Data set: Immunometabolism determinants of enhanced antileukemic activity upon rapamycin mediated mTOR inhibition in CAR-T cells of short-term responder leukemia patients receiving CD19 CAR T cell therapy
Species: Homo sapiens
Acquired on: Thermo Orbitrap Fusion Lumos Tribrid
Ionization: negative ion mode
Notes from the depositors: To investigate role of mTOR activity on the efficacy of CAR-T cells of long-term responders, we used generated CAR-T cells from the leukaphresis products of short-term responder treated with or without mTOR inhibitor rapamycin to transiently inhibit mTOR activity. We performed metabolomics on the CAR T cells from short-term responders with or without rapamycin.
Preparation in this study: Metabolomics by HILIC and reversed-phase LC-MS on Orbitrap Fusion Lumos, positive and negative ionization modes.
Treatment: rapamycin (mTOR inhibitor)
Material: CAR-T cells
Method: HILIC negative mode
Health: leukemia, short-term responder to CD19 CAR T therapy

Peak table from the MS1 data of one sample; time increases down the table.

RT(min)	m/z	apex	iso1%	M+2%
12.61	96.9726	2.0e5	-	-
12.61	420.0220	9.8e4	-	-
12.61	131.0350	8.6e4	-	-
12.62	168.9908	1.8e5	-	-
12.62	303.0837	1.1e5	-	-
12.62	285.0730	7.0e4	-	-
12.62	401.0608	4.1e4	-	-
12.63	96.9731	1.7e5	-	-
12.63	212.9711	1.2e5	-	-
12.63	191.0331	7.0e4	-	-
12.63	195.0583	5.4e4	-	-
12.64	133.0143	2.7e5	-	-
12.64	115.0037	1.9e5	-	-
12.64	298.9317	1.4e5	-	-
12.64	386.0340	1.3e5	-	-
12.64	320.0561	4.4e4	-	-
12.65	194.0386	4.4e5	-	-
12.65	85.0044	3.3e5	-	-
12.65	330.8705	1.3e5	-	-
12.65	276.8953	9.9e4	-	-
12.65	460.0283	7.6e4	-	-
12.65	482.0102	5.6e4	-	-
12.65	353.0777	5.0e4	-	-
12.66	289.0680	2.2e5	14	-
12.66	271.0574	1.6e5	12	-
12.66	384.0329	4.1e4	-	-
12.68	166.9752	9.3e4	-	-
12.68	662.1033	5.7e4	-	-
12.69	540.0546	1.1e5	-	-
12.70	191.0118	1.2e5	-	-
12.70	265.9290	1.2e5	-	-
12.71	356.9997	1.6e5	-	-
12.71	96.9757	1.6e5	-	-
12.71	191.0104	1.3e5	-	-
12.71	195.0346	1.1e5	-	-
12.71	274.1045	4.8e4	-	-
12.72	325.0350	1.3e5	-	-
12.72	131.0350	8.1e4	-	-
12.73	154.9752	4.5e5	-	-
12.74	132.8679	1.7e5	-	-
12.74	115.0401	2.2e5	-	-
12.74	94.9808	1.6e5	-	-
12.74	232.9525	5.2e4	-	-
12.75	290.0995	9.7e4	-	-
12.75	378.9816	7.0e4	-	-
12.75	302.5339	6.1e4	-	-
12.75	299.9580	4.9e4	-	-
12.75	358.8696	4.1e4	-	-
12.76	628.0575	6.4e4	-	-
12.78	96.9765	1.4e5	-	-
12.78	195.0553	1.0e5	-	-
12.78	96.9732	8.9e4	-	-
12.79	98.9730	2.2e5	-	-
12.79	131.0350	8.3e4	-	-
12.79	78.9615	5.3e4	-	-
12.80	445.0536	1.3e5	14	-
12.80	129.0194	1.2e5	-	-
12.80	391.0406	4.1e4	-	-
12.81	173.1045	4.2e5	6	-
12.81	289.0332	1.5e5	-	-
12.81	293.0635	6.8e4	-	-
12.81	613.1410	5.7e4	-	-
12.81	271.0816	5.4e4	-	-
12.81	258.9502	4.8e4	-	-
12.82	246.9502	8.8e4	-	-
12.82	212.9105	7.0e4	-	-
12.82	238.9106	5.5e4	-	-
12.83	204.0149	4.9e4	-	-
12.83	184.9858	7.2e4	-	-
12.84	196.9761	3.9e5	4	4
12.84	320.0626	2.0e5	13	-
12.84	302.0520	1.1e5	20	-
12.84	195.0351	1.0e5	-	-
12.84	359.0647	7.9e4	-	-
12.84	272.0889	6.8e4	-	-
12.85	145.0983	8.7e4	-	-
12.85	131.0827	7.4e4	-	-
12.85	189.0519	5.7e4	-	-
12.88	294.9936	4.7e4	-	-
12.88	356.9899	4.3e4	-	-
12.89	174.9375	4.1e5	-	-
12.89	216.9095	3.4e5	-	-
12.89	79.9574	1.3e5	-	-
12.89	196.9233	1.2e5	-	-
12.89	314.8960	1.0e5	-	-
12.89	254.9040	9.6e4	-	-
12.89	196.9325	5.8e4	-	-
12.89	336.8683	5.8e4	-	-
12.89	252.9426	5.1e4	-	-
12.90	216.9190	4.4e5	-	-
12.90	97.9595	1.4e5	-	-
12.90	200.9449	7.4e4	-	-
12.90	178.9633	6.5e4	-	-
12.90	292.9049	4.7e4	-	-
12.91	565.0486	4.2e5	20	6
12.91	238.9010	1.4e5	-	-
12.91	265.9195	1.3e5	-	-
12.91	336.8780	1.3e5	-	-
12.91	131.0350	7.4e4	-	-
12.91	212.9806	5.5e4	-	-
12.91	358.8598	4.7e4	-	-
12.91	254.9495	4.5e4	-	-
12.91	275.0886	4.5e4	-	-
12.94	376.0435	8.5e4	-	-
12.94	96.9561	4.3e4	-	-
12.95	115.0401	2.2e5	-	-
12.95	434.8643	7.5e4	-	-
12.95	261.0728	4.4e4	-	-
12.96	116.9286	2.6e5	-	-
12.96	210.0286	4.2e4	-	-
12.97	132.0303	2.4e5	-	-
12.97	234.9138	1.5e5	-	-
12.97	131.0350	8.4e4	-	-
12.98	96.9759	1.9e5	-	-
12.99	87.0088	2.6e5	8	-
12.99	96.9722	9.6e4	-	-
12.99	96.9728	6.7e4	-	-
12.99	115.0401	2.3e5	-	-
13.00	131.0350	9.9e4	-	-
13.00	247.0573	5.7e4	-	-
13.00	360.0486	5.6e4	-	-
13.03	114.0276	3.5e5	-	-
13.03	456.8463	5.8e4	-	-
13.04	88.9881	2.3e5	-	-
13.05	98.9720	2.6e5	-	-
13.05	121.0296	2.2e5	-	-
13.06	231.9786	1.6e5	-	-
13.06	274.9046	6.9e4	-	-
13.07	236.9483	6.7e4	-	-
13.08	178.9728	4.6e5	-	-
13.08	96.9759	2.1e5	-	-
13.08	131.0350	1.0e5	-	-
13.09	252.9244	1.7e5	-	-
13.10	450.8294	4.4e4	-	-
13.12	98.9720	2.2e5	-	-
13.12	96.9760	2.0e5	-	-
13.12	94.9807	1.8e5	-	-
13.12	96.9727	7.9e4	-	-
13.12	202.9457	7.7e4	-	-
13.12	238.9106	5.4e4	-	-
13.12	239.0167	4.1e4	-	-
13.13	260.9758	1.0e5	-	-
13.13	131.0350	9.9e4	-	-
13.14	115.0401	2.4e5	-	-
13.15	119.0171	2.2e5	-	-
13.16	114.0276	2.7e5	-	-
13.18	96.9727	7.7e4	-	-
13.18	338.8988	4.2e4	-	-
13.19	191.0101	6.5e4	-	-
13.19	191.0117	5.4e4	-	-
13.19	282.9578	4.6e4	-	-
13.20	425.0812	6.4e4	-	-
13.22	263.9400	6.7e4	-	-
13.23	96.9761	2.1e5	-	-
13.24	114.0276	2.3e5	-	-
13.24	124.1219	1.1e5	-	-
13.24	292.8916	6.1e4	-	-
13.24	368.8249	4.7e4	-	-
13.25	93.0095	9.1e4	-	-
13.25	154.0623	8.8e4	-	-
13.25	280.0357	8.4e4	-	-
13.25	256.9612	7.1e4	-	-
13.26	233.9243	5.8e4	-	-
13.27	168.0431	1.8e5	-	-
13.27	310.9022	5.5e4	-	-
13.27	176.9497	4.4e4	-	-
13.28	242.0800	2.4e5	-	-
13.29	308.8872	5.4e4	-	-
13.31	292.9138	1.8e5	-	-
13.32	232.9248	3.8e5	-	-
13.32	292.9459	6.1e4	-	-
13.32	121.0295	2.2e5	-	-
13.32	159.0663	5.2e4	-	-
13.32	105.0194	4.0e4	-	-
13.34	132.8679	2.5e5	-	-
13.34	174.9540	1.2e5	-	-
13.35	196.9943	1.5e5	-	-
13.36	115.0401	2.5e5	-	-
13.36	101.0244	2.2e5	-	-
13.36	72.9931	1.9e5	-	-
13.36	94.9807	1.9e5	-	-
13.36	154.9474	1.8e5	-	-
13.36	131.0350	1.3e5	-	-
13.36	173.9575	1.1e5	16	-
13.37	96.9761	1.6e5	-	-
13.39	273.8911	5.6e4	-	-
13.39	231.0875	4.2e4	-	-
13.40	129.0557	1.7e5	-	-
13.41	131.0350	1.3e5	-	-
13.41	298.9192	5.9e4	-	-
13.41	173.0042	4.8e4	-	-
13.41	121.0295	2.3e5	-	-
13.43	101.0244	2.0e5	-	-
13.43	121.0444	1.5e5	-	-
13.44	203.0231	3.8e5	-	-
13.45	236.9923	2.5e5	-	-
13.45	94.9807	2.2e5	-	-
13.45	238.9813	2.1e5	14	-
13.45	129.0557	1.8e5	-	-
13.45	260.9632	1.7e5	-	-
13.45	131.0350	1.3e5	-	-
13.45	342.9665	5.4e4	-	-
13.45	379.0042	4.6e4	-	-
13.46	254.9486	1.1e5	-	-
13.46	336.9500	7.1e4	-	-
13.46	258.9264	4.1e4	-	-
13.47	87.0088	2.0e5	-	-
13.48	94.9806	2.2e5	-	-
13.48	178.9602	1.1e5	13	-
13.48	238.9892	4.3e4	-	-
13.48	237.9930	4.2e4	-	-
13.49	220.9708	4.6e4	-	-
13.49	303.0224	4.2e4	-	-
13.50	359.0150	1.2e5	21	-
13.50	235.9536	5.1e4	-	-
13.50	410.9541	4.3e4	-	-
13.50	283.0286	1.9e5	-	-
13.52	184.0102	1.4e5	-	-
13.52	130.9573	5.8e4	-	-
13.53	121.0295	2.3e5	-	-
13.53	96.9761	1.1e5	-	-
13.53	203.0296	5.0e4	-	-
13.54	121.0444	1.5e5	-	-
13.55	133.0143	3.1e5	-	-
13.55	132.8679	2.5e5	-	-
13.57	96.9761	1.1e5	-	-
13.58	94.9807	2.2e5	-	-
13.59	119.0170	1.9e5	-	-
13.59	121.0295	2.2e5	-	-
13.63	131.0350	1.3e5	-	-
13.64	94.9807	2.1e5	-	-
13.66	239.8713	4.7e4	-	-
13.68	87.0088	2.0e5	-	-
13.69	132.8679	2.5e5	-	-
13.69	94.9806	1.8e5	-	-
13.71	237.8712	8.0e4	-	-
13.72	240.8708	1.2e5	-	-
13.73	121.0295	2.3e5	-	-
13.74	94.9806	1.8e5	-	-
13.74	238.8701	8.5e4	-	-
13.75	117.0194	4.4e5	-	-
13.76	210.9100	2.8e5	-	-
13.76	132.8679	2.6e5	-	-
13.76	242.8728	4.8e4	-	-
13.77	94.9806	1.8e5	-	-
13.78	96.9762	1.3e5	-	-
13.78	127.0013	1.1e5	-	-
13.78	234.8722	7.2e4	-	-
13.83	101.0244	1.9e5	-	-
13.85	75.0088	4.3e5	2	-
13.87	236.8704	4.3e4	-	-
13.87	254.9592	2.5e5	6	-
13.87	133.0142	1.7e5	-	-
13.87	276.9405	1.3e5	-	-
13.87	131.0350	1.1e5	-	-
13.88	101.0244	1.9e5	-	-
13.88	220.9959	8.4e4	-	-
13.89	94.9807	1.6e5	-	-
13.90	233.9785	1.8e5	-	-
13.90	390.9648	1.4e5	14	-
13.91	174.9925	4.3e4	-	-
13.93	352.9280	7.1e4	-	-
13.96	72.9931	1.4e5	-	-
13.96	202.9874	6.4e4	-	-
13.96	219.0073	4.7e4	-	-
13.98	368.8997	8.7e4	-	-
13.99	218.0064	2.3e5	-	-
13.99	132.8679	2.2e5	-	-
13.99	87.0088	2.2e5	-	-
14.01	374.9922	1.1e5	14	-
14.01	450.9030	4.4e4	-	-
14.02	94.9807	1.7e5	-	-
14.05	121.0295	2.3e5	-	-
14.10	230.9801	1.7e5	-	-
14.11	101.0245	2.1e5	-	-
14.18	208.9210	7.9e4	-	-
14.24	94.9807	1.6e5	-	-
14.29	87.0088	2.1e5	-	-
14.29	101.0244	2.0e5	-	-
14.29	94.9806	1.7e5	-	-
14.33	96.9761	9.7e4	-	-
14.33	374.9166	5.5e4	-	-
14.33	242.9664	1.1e5	-	-
14.35	132.8679	1.9e5	-	-
14.39	101.0244	2.2e5	-	-
14.40	121.0295	2.5e5	-	-
14.40	240.9696	1.9e5	-	-
14.43	96.9762	1.1e5	-	-
14.43	244.9653	6.8e4	-	-
14.47	247.9564	4.8e4	-	-
14.49	132.8679	2.4e5	-	-
14.49	101.0244	2.1e5	-	-
14.51	215.9600	3.3e5	-	-
14.54	87.0088	2.2e5	-	-
14.54	101.0244	2.1e5	-	-
14.54	185.1184	6.2e4	-	-
14.54	245.9438	5.0e4	-	-
14.57	96.9762	1.3e5	-	-
14.58	132.8678	2.4e5	-	-
14.61	90.0278	5.0e4	-	-
14.61	132.8678	2.3e5	-	-
14.61	96.9762	1.4e5	-	-
14.63	101.0244	2.2e5	-	-
14.65	94.9806	1.4e5	-	-
14.68	132.8679	2.5e5	-	-
14.69	113.0244	6.0e4	-	-
14.69	269.2122	4.9e4	-	-
14.71	132.8678	2.5e5	-	-
14.71	122.0248	7.1e4	-	-
14.72	339.2001	9.7e4	-	-
14.73	311.1688	1.8e5	-	-
14.74	382.8827	4.6e4	-	-
14.75	87.0088	2.2e5	-	-
14.75	101.0244	2.0e5	-	-
14.75	103.0401	1.1e5	-	-
14.77	94.9806	1.5e5	-	-
14.79	314.9787	1.4e5	-	-
14.80	87.0088	2.2e5	-	-
14.80	117.0557	7.4e4	-	-
14.80	199.1340	4.1e4	-	-
14.81	171.1027	1.5e5	-	-
14.82	129.0557	2.5e5	-	-
14.82	136.8629	8.6e4	-	-
14.83	132.8678	2.6e5	-	-
14.83	94.9806	1.5e5	-	-
14.84	96.9762	1.4e5	-	-
14.85	101.0244	2.2e5	-	-
14.86	256.2364	8.0e4	-	-
14.86	309.1710	5.2e4	-	-
14.88	127.0013	1.2e5	-	-
14.88	157.0870	1.2e5	13	-
14.88	131.0350	1.0e5	-	-
14.88	127.0401	4.5e4	-	-
14.89	294.1793	5.5e4	-	-
14.91	96.9762	1.4e5	-	-
14.91	170.8333	4.9e4	-	-
14.92	138.0197	1.4e5	9	-
14.93	255.2330	4.5e5	-	-
14.93	132.8679	2.9e5	-	-
14.93	134.8653	2.1e5	-	-
14.93	165.0408	6.5e4	-	-
14.93	223.0200	6.5e4	-	-
14.93	286.9120	6.5e4	-	-
14.93	273.9787	4.3e4	-	-
14.94	210.9313	1.6e5	-	-
14.94	98.9720	8.4e4	-	-
14.94	286.8984	7.7e4	13	-
14.95	101.0244	2.2e5	-	-
14.95	297.1531	6.6e4	-	-
14.95	135.0452	4.5e4	-	-
14.96	234.9209	8.1e4	-	-
14.96	270.9260	5.4e4	-	-
14.97	208.9346	3.3e5	-	-
14.97	325.1845	2.0e5	-	-
14.97	96.9762	1.4e5	-	-
14.97	235.9536	7.2e4	-	-
14.97	381.0093	6.6e4	-	-
14.97	299.0062	2.2e5	-	-
14.97	239.0597	9.5e4	-	-
14.97	223.0283	7.3e4	-	-
14.97	236.1054	5.8e4	-	-
14.97	314.9281	4.6e4	-	-
14.97	213.1496	4.2e4	-	-
14.98	121.0295	3.0e5	-	-
14.98	87.0088	2.3e5	-	-
14.98	143.0714	1.5e5	-	-
14.98	131.0714	6.3e4	-	-
14.98	122.0329	5.5e4	-	-
14.99	115.0401	3.9e5	7	-
14.99	101.0244	2.8e5	-	-
14.99	124.0404	5.5e4	-	-
14.99	121.0777	4.4e4	-	-
15.01	125.0356	1.8e5	-	-
15.01	110.0360	1.1e5	-	-
15.02	127.0149	4.3e4	-	-
15.05	85.0044	4.3e5	2	-
15.05	117.0194	3.3e5	-	-
15.05	93.0095	1.9e5	-	-
15.05	100.0040	1.2e5	-	-
15.05	88.0040	9.3e4	-	-
15.05	90.0197	8.6e4	-	-
15.05	208.9842	4.6e4	-	-
15.05	100.9993	4.1e4	-	-
15.05	115.0149	4.1e4	-	-
15.06	72.9931	3.0e5	-	-
15.06	114.0197	1.8e5	6	-
15.06	132.0303	7.9e4	-	-
15.06	112.0040	5.4e4	-	-
15.07	116.0353	1.4e5	6	-
15.07	92.0116	4.1e4	-	-
15.09	136.0516	2.0e5	-	-
15.09	102.0197	2.0e5	4	-
15.14	248.9733	4.3e4	-	-
15.17	102.0197	1.8e5	-	-
15.17	114.0197	1.6e5	-	-
15.25	111.0088	9.9e4	-	-
15.25	194.9465	9.7e4	-	-
15.25	176.9359	6.1e4	-	-
15.26	411.0073	1.0e5	-	-
15.28	128.0353	1.1e5	-	-
